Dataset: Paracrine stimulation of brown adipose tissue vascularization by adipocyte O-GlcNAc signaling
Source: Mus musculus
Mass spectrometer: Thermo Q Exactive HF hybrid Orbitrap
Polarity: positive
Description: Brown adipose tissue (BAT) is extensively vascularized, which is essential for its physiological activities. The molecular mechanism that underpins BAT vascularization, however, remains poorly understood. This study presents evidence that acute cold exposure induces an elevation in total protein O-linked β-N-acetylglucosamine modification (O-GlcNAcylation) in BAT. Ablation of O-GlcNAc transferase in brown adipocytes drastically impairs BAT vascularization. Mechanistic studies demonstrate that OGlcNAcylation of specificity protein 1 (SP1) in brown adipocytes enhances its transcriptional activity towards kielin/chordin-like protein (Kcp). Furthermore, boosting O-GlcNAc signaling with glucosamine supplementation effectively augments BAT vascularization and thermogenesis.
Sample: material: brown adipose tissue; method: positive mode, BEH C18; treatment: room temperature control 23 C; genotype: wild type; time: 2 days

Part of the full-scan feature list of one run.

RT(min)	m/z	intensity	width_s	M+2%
11.75	102.0915	4.8e5	172	-
11.75	302.2454	3.9e5	24	-
11.75	215.1256	3.2e5	169	-
11.75	86.0966	3.1e5	186	-
11.81	537.3959	6.9e5	4	-
11.81	532.4406	3.3e5	3	-
11.82	141.9588	4.8e6	8	-
11.84	288.2448	4.6e5	5	-
11.85	559.5176	3.6e6	5	6
11.85	537.5364	3.4e6	4	8
11.86	141.0313	6.6e5	170	-
11.86	261.1309	6.4e5	190	-
11.87	158.0967	4.8e5	180	-
11.89	436.7777	5.5e5	4	-
11.90	834.6016	6.2e5	5	-
11.92	639.4961	6.8e5	4	-
11.92	386.7619	5.8e5	3	-
11.93	734.5699	7.6e5	4	-
11.93	756.5507	2.9e5	4	-
11.95	814.5364	3.8e5	3	-
11.96	792.5539	1.3e6	3	13
11.96	415.7541	9.9e5	5	-
12.00	760.5846	3.8e6	4	11
12.00	399.7697	1.8e6	5	-
12.00	782.5670	1.5e6	4	13
12.00	407.2574	3.3e5	4	-
12.00	391.7809	3.1e5	3	-
12.01	407.7559	4.4e5	5	-
12.02	125.9864	9.4e5	3	-
12.05	134.9966	1.5e6	6	-
12.05	810.6014	9.9e5	4	14
12.05	424.7777	7.2e5	5	-
12.05	832.5836	5.0e5	3	-
12.06	125.9864	9.8e5	25	-
12.07	185.1151	1.6e6	164	-
12.07	217.1048	1.1e6	175	-
12.10	768.5535	8.0e5	4	17
12.11	403.7541	7.1e5	5	-
12.11	111.0207	3.2e5	170	-
12.13	100.1122	2.6e6	90	-
12.13	134.9966	1.5e6	6	-
12.17	420.2654	5.5e5	5	-
12.17	404.7888	5.5e5	5	-
12.17	74.0965	3.3e5	180	-
12.18	131.9616	4.9e6	2	-
12.18	412.7776	3.3e6	5	-
12.18	808.5831	2.4e6	5	12
12.19	420.7636	9.4e5	5	-
12.20	161.0123	5.1e6	5	-
12.25	744.5546	4.2e5	4	-
12.25	391.7541	4.1e5	4	-
12.29	352.2458	7.5e5	24	-
12.29	278.2454	4.6e5	24	-
12.29	200.0897	3.1e5	27	-
12.31	360.3236	1.0e6	26	-
12.33	172.0946	3.7e6	23	-
12.33	305.2644	4.3e5	27	-
12.33	408.3085	3.4e5	23	-
12.33	199.1308	3.4e5	162	-
12.34	130.1592	8.2e5	187	-
12.34	302.2454	3.9e5	25	-
12.35	127.0731	3.6e5	169	-
12.36	296.2195	5.6e5	26	-
12.37	304.2610	2.2e6	27	-
12.37	553.4604	3.8e5	4	-
12.37	90.9768	3.7e5	61	-
12.42	615.4960	9.8e5	4	-
12.42	610.5406	3.3e5	3	-
12.43	570.2832	3.9e5	16	-
12.43	812.6170	3.4e5	5	-
12.45	129.0524	8.5e5	172	-
12.48	115.0368	1.4e6	24	-
12.48	256.0403	6.8e5	32	-
12.48	189.0161	2.9e5	61	-
12.50	100.1122	2.6e6	29	-
12.50	90.0915	2.4e6	169	-
12.51	636.5566	3.7e5	5	-
12.54	641.5119	8.1e5	5	-
12.56	145.0473	7.3e5	26	-
12.56	99.0418	3.1e5	39	-
12.57	145.0348	1.3e6	15	14
12.57	161.0297	6.2e5	79	-
12.58	121.0166	5.0e5	9	-
12.59	182.9026	4.0e6	2	-
12.59	119.0191	3.2e6	92	-
12.59	193.0386	1.6e6	2	-
12.59	151.0454	5.3e5	13	-
12.59	129.0034	4.6e5	8	-
12.60	191.0229	4.1e6	2	-
12.60	146.9967	2.6e6	7	-
12.60	134.0355	1.2e6	9	-
12.60	191.9827	7.0e5	19	-
12.60	129.9813	6.9e5	2	-
12.60	174.9914	6.7e5	2	-
12.60	131.0018	6.4e5	12	-
12.60	110.0089	5.2e5	7	-
12.60	142.0351	5.0e5	9	-
12.60	152.0200	4.6e5	170	-
12.60	171.9929	4.1e5	6	-
12.60	152.9473	4.0e5	8	-
12.61	179.0229	2.7e6	9	-
12.61	158.0127	2.3e6	6	-
12.61	88.0758	1.0e6	68	-
12.61	304.6184	5.0e5	8	-
12.61	218.0347	3.2e5	7	-
12.62	189.0437	3.8e6	6	-
12.62	149.9722	3.8e6	6	-
12.62	246.9439	2.9e6	5	-
12.62	261.9193	2.7e6	4	-
12.62	193.0387	2.0e6	7	-
12.62	232.9283	2.0e6	5	-
12.62	172.9882	2.0e6	6	-
12.62	70.9806	1.6e6	6	-
12.62	96.9720	1.5e6	6	-
12.62	159.9565	1.1e6	6	-
12.62	87.9716	1.1e6	6	-
12.62	217.0749	1.0e6	6	-
12.62	221.0698	8.7e5	5	-
12.62	209.0335	6.8e5	6	-
12.62	92.9498	6.5e5	6	-
12.62	153.0052	5.6e5	5	-
12.62	235.0855	5.1e5	6	-
12.62	120.0199	4.9e5	7	-
12.62	279.9298	4.7e5	3	-
12.62	264.9544	4.2e5	4	-
12.62	419.7855	3.9e5	4	-
12.62	204.0192	3.6e5	7	-
12.62	223.0491	3.6e5	5	-
12.62	143.0018	3.2e5	7	-
12.62	231.0905	3.1e5	9	-
12.63	203.0594	3.9e6	6	-
12.63	248.9006	3.1e6	5	-
12.63	171.0331	1.7e6	6	-
12.63	162.9916	1.6e6	6	-
12.63	247.9037	1.4e6	4	-
12.63	157.0175	1.3e6	6	-
12.63	344.8754	1.1e6	4	-
12.63	167.0229	1.1e6	5	-
12.63	194.1155	1.0e6	8	-
12.63	277.8916	8.2e5	5	-
12.63	129.9813	6.7e5	5	-
12.63	117.9458	6.1e5	6	-
12.63	218.9107	6.0e5	5	-
12.63	219.0542	4.9e5	9	-
12.63	188.9186	4.9e5	6	-
12.63	119.9820	4.5e5	4	-
12.63	474.8340	4.3e5	4	-
12.63	292.6184	4.0e5	6	-
12.63	187.0055	4.0e5	16	-
12.63	247.0854	4.0e5	8	-
12.63	98.9755	3.8e5	8	-
12.63	88.5152	3.5e5	5	-
12.63	138.9896	3.4e5	6	-
12.63	263.8760	3.3e5	3	-
12.63	234.8829	3.0e5	4	-
12.64	160.1811	3.3e6	8	-
12.64	86.9529	3.1e6	24	-
12.64	139.9635	2.1e6	19	-
12.64	102.1279	1.5e6	9	-
12.64	158.9725	9.7e5	6	-
12.64	228.8948	7.7e5	5	-
12.64	245.8655	7.0e5	4	-
12.64	130.9653	6.9e5	6	-
12.64	179.9030	6.8e5	6	-
12.64	175.0281	6.5e5	7	-
12.64	246.8624	5.7e5	6	-
12.64	366.2315	5.7e5	8	-
12.64	186.0087	5.2e5	5	-
12.64	207.0544	5.1e5	5	-
12.64	320.2349	5.1e5	7	-
12.64	198.9404	5.0e5	4	-
12.64	278.8885	4.9e5	5	-
12.64	124.9760	4.7e5	7	-
12.64	247.9292	4.6e5	6	-
12.64	250.1778	4.3e5	12	-
12.64	295.1944	4.2e5	7	-
12.64	146.0031	3.9e5	16	-
12.64	280.9268	3.9e5	6	-
12.64	115.0068	3.9e5	9	-
12.64	95.9736	3.8e5	16	-
12.64	264.9166	3.7e5	4	-
12.64	363.0994	3.5e5	7	-
12.64	323.5919	3.3e5	4	-
12.64	97.0230	3.0e5	11	-
12.64	346.8684	3.0e5	4	-
12.65	262.9162	3.9e6	5	-
12.65	181.9032	1.1e6	7	-
12.65	146.1654	7.9e5	6	-
12.65	180.9019	7.3e5	7	-
12.65	148.9738	6.3e5	6	-
12.65	234.8860	4.9e5	3	-
12.65	185.0488	4.6e5	6	-
12.65	360.8480	4.4e5	5	-
12.65	136.0000	3.7e5	7	-
12.65	140.9959	3.6e5	18	-
12.65	120.9809	3.4e5	4	-
12.65	319.1944	3.2e5	8	-
12.65	120.9423	3.1e5	4	-
12.65	188.6483	3.0e5	10	-
12.65	157.9880	3.0e5	14	-
12.65	178.9640	2.9e5	6	-
12.65	100.9570	3.1e6	16	-
12.65	130.9632	2.8e6	20	-
12.65	184.9858	1.8e6	16	-
12.65	142.9620	1.2e6	13	-
12.65	100.9320	1.0e6	22	-
12.65	90.9487	9.6e5	4	-
12.65	139.9881	6.0e5	15	-
12.65	115.9643	5.7e5	18	-
12.65	113.9769	5.2e5	15	-
12.65	144.9570	3.9e5	9	-
12.65	119.9754	3.9e5	19	-
12.65	317.1149	3.8e5	5	-
12.65	126.9484	3.7e5	11	-
12.65	140.9515	3.3e5	5	-
12.65	280.6185	3.2e5	9	-
12.66	161.9698	2.6e6	17	-
12.66	127.9562	2.6e6	16	-
12.66	108.9594	2.3e6	17	-
12.66	154.9649	1.7e6	19	-
12.66	302.2604	1.7e6	4	-
12.66	116.9835	1.2e6	6	-
12.66	147.9522	1.0e6	16	-
12.66	101.9647	7.2e5	16	-
12.66	129.9598	6.7e5	16	-
12.66	245.1150	4.7e5	15	-
12.66	184.9957	3.9e5	18	-
12.66	146.9549	3.9e5	12	-
12.66	135.9567	3.9e5	7	-
12.66	207.0163	3.5e5	14	-
12.67	129.9800	4.3e6	15	-
12.67	152.9694	4.2e6	19	-
12.67	122.9750	3.2e6	15	-
12.67	116.9483	3.1e6	15	-
12.67	587.5493	2.5e6	5	-
12.67	104.9483	2.5e6	18	-
12.67	121.9874	2.4e6	6	-
12.67	118.9640	2.3e6	15	-
12.67	89.9612	2.0e6	16	-
12.67	127.9643	1.8e6	17	-
12.67	131.9754	1.7e6	15	-
12.67	114.9565	9.4e5	17	-
12.67	120.9594	8.8e5	15	-
12.67	142.9593	8.8e5	13	-
12.67	91.9566	8.5e5	15	-
12.67	170.9781	8.0e5	16	-
12.67	186.9812	7.1e5	15	-
12.67	603.5236	7.0e5	5	-
12.67	124.9726	6.6e5	5	-
12.67	160.9826	6.1e5	16	-
12.67	160.9903	5.7e5	15	-
12.67	134.9807	5.2e5	15	-
12.67	109.9672	3.3e5	16	-
12.67	137.9546	3.2e5	15	-
12.67	179.9885	3.0e5	14	-
12.68	99.9693	1.8e6	16	-
12.68	565.5672	1.5e6	5	-
12.68	163.9652	1.0e6	18	-
12.68	179.9784	5.9e5	15	-
12.68	132.9433	5.4e5	18	-
12.68	132.0621	5.3e5	11	-
12.68	120.9431	4.3e5	5	-
12.68	110.9569	3.6e5	16	-
12.68	102.9545	3.6e5	16	-
12.68	290.9256	3.0e5	16	-
12.69	126.9677	1.5e6	16	-
12.69	106.9437	1.1e6	18	-
12.69	90.9488	1.0e6	13	-
12.69	117.9799	9.2e5	18	-
12.69	116.9596	7.7e5	16	-
12.69	107.9717	6.4e5	18	-
12.69	162.9538	4.0e5	15	-
12.69	174.9917	3.7e5	5	-
12.69	102.9324	3.0e5	15	-
12.70	205.9880	2.0e6	13	-
12.70	173.9618	1.9e6	13	-
12.70	191.9723	6.0e5	14	-
12.70	322.9516	3.2e5	11	-
12.71	96.9378	1.0e6	15	-
12.71	194.1179	5.7e5	13	-
12.72	180.9806	1.8e6	15	-
12.72	118.9675	1.6e6	19	-
12.72	104.0308	3.5e5	15	-
12.72	74.0601	2.0e6	170	-
12.72	97.0042	1.1e6	13	-
12.72	76.0758	1.0e6	3	-
12.72	276.9461	3.8e5	16	-
12.72	164.9695	3.7e5	9	-
12.72	128.9563	3.2e5	15	-
12.73	105.0386	4.8e5	12	-
12.74	178.9851	5.1e6	15	-
12.74	76.9533	5.4e5	16	-
12.75	128.9641	1.0e6	4	-
12.75	192.0087	9.6e5	15	-
12.75	146.9742	3.5e5	16	-
12.76	145.9667	5.6e5	15	-
12.76	171.9897	4.0e5	17	-
12.76	205.0161	3.8e5	16	-
12.76	182.9782	3.4e5	15	-
12.76	134.9624	3.2e5	7	-
12.76	244.1908	3.2e5	13	-
12.77	213.1675	6.5e5	16	-
12.79	207.1594	4.5e6	24	-
12.79	192.9797	2.9e6	11	-
12.79	194.9801	9.5e5	15	-
12.79	115.0148	9.3e5	13	-
12.79	130.0338	5.3e5	13	-
12.79	235.9728	4.1e5	13	-
12.79	226.1804	3.0e5	11	-
12.79	96.9628	1.5e6	3	-
12.79	87.0819	5.1e5	15	-
12.79	73.0659	3.7e5	5	-
12.81	159.9694	3.1e6	94	-
12.81	128.9641	8.6e5	4	-
12.81	139.0545	5.0e5	3	-
12.81	307.0839	4.2e5	15	-
12.81	128.0708	4.0e5	47	-
12.81	256.8948	3.5e5	8	-
12.81	79.0213	3.1e5	170	-
12.81	134.9625	2.9e5	8	-
12.82	158.9742	7.4e5	13	-
12.82	191.0004	3.7e5	16	-
12.82	165.9880	3.5e5	18	-
12.82	196.9959	3.2e5	14	-
12.82	209.0111	2.9e5	11	-
12.83	151.0054	1.2e6	3	-
12.83	162.9894	7.7e5	16	-
12.83	123.9829	7.4e5	15	-
12.83	131.1069	7.3e5	187	-
12.83	163.1119	5.6e5	185	-
12.83	132.9614	3.7e5	5	-
12.83	161.0566	3.6e5	12	-
12.83	231.0202	3.1e5	3	-
12.83	323.2580	3.1e5	11	-
12.84	238.8843	9.9e5	8	-
12.84	251.1235	4.3e5	3	-
12.84	256.8535	3.0e5	5	-
12.85	109.0242	5.0e6	4	-
12.85	141.0141	4.2e6	4	-
12.85	153.0504	4.0e6	4	-
12.85	95.0085	3.9e6	4	-
12.85	113.0191	2.6e6	4	-
12.85	250.9924	2.1e6	6	-
12.85	224.9932	1.5e6	5	-
12.85	88.9533	1.3e6	14	-
12.85	413.7856	7.9e5	4	-
12.85	421.7717	7.1e5	4	-
12.85	254.8566	5.8e5	5	-
12.85	198.9939	5.6e5	6	-
12.85	788.6165	4.7e5	4	-
12.85	288.8795	4.7e5	6	-
12.85	270.9104	4.4e5	8	-
12.85	196.9756	4.1e5	15	-
12.85	217.0046	3.6e5	5	-
12.85	211.0113	3.2e5	4	-
12.85	168.0613	3.1e5	2	-
12.86	145.9546	4.8e6	5	-
12.86	139.0548	4.8e6	2	-
12.86	105.9631	2.3e6	6	-
12.86	184.9791	1.8e6	5	-
12.86	107.9600	1.5e6	6	59
12.86	200.9739	1.0e6	6	-
12.86	186.9759	1.0e6	5	93
12.86	286.8827	8.3e5	7	-
12.86	202.9708	7.2e5	5	-
12.86	168.9476	7.2e5	5	-
12.86	210.9776	6.5e5	5	-
12.86	169.9605	6.3e5	5	-
12.86	240.8812	5.6e5	8	-
12.86	237.0131	5.5e5	6	-
12.86	296.8739	5.1e5	3	-
12.86	294.8769	5.1e5	3	-
12.86	425.7687	4.7e5	2	-
12.86	170.9445	4.6e5	6	-
12.86	146.9488	4.4e5	4	-
12.86	137.0191	4.3e5	4	-
12.86	290.8784	4.1e5	6	-
12.86	99.9608	3.8e5	4	-
12.86	204.9696	3.8e5	6	-
12.86	120.9432	3.5e5	7	-
12.86	174.9759	5.1e6	5	67
12.86	158.9633	3.9e6	5	-
12.86	96.9628	2.9e6	4	-
12.86	181.9793	2.9e6	6	56
12.86	143.9508	2.6e6	6	-
12.86	160.9601	2.6e6	5	56
12.86	98.9598	1.8e6	6	-
12.86	152.9510	1.6e6	5	-
12.86	100.9585	1.3e6	6	-
12.86	185.9750	1.2e6	5	-
12.86	167.9636	1.2e6	6	-
12.86	192.9927	7.4e5	4	-
12.86	171.9593	4.6e5	4	-
12.86	222.9976	4.1e5	7	-
12.86	242.8800	4.0e5	8	-
12.86	165.0704	3.3e5	4	-
12.86	140.0684	3.1e5	5	-
12.87	153.0704	4.0e6	4	-
12.87	121.0442	2.0e6	5	-
12.87	135.0234	1.8e6	4	-
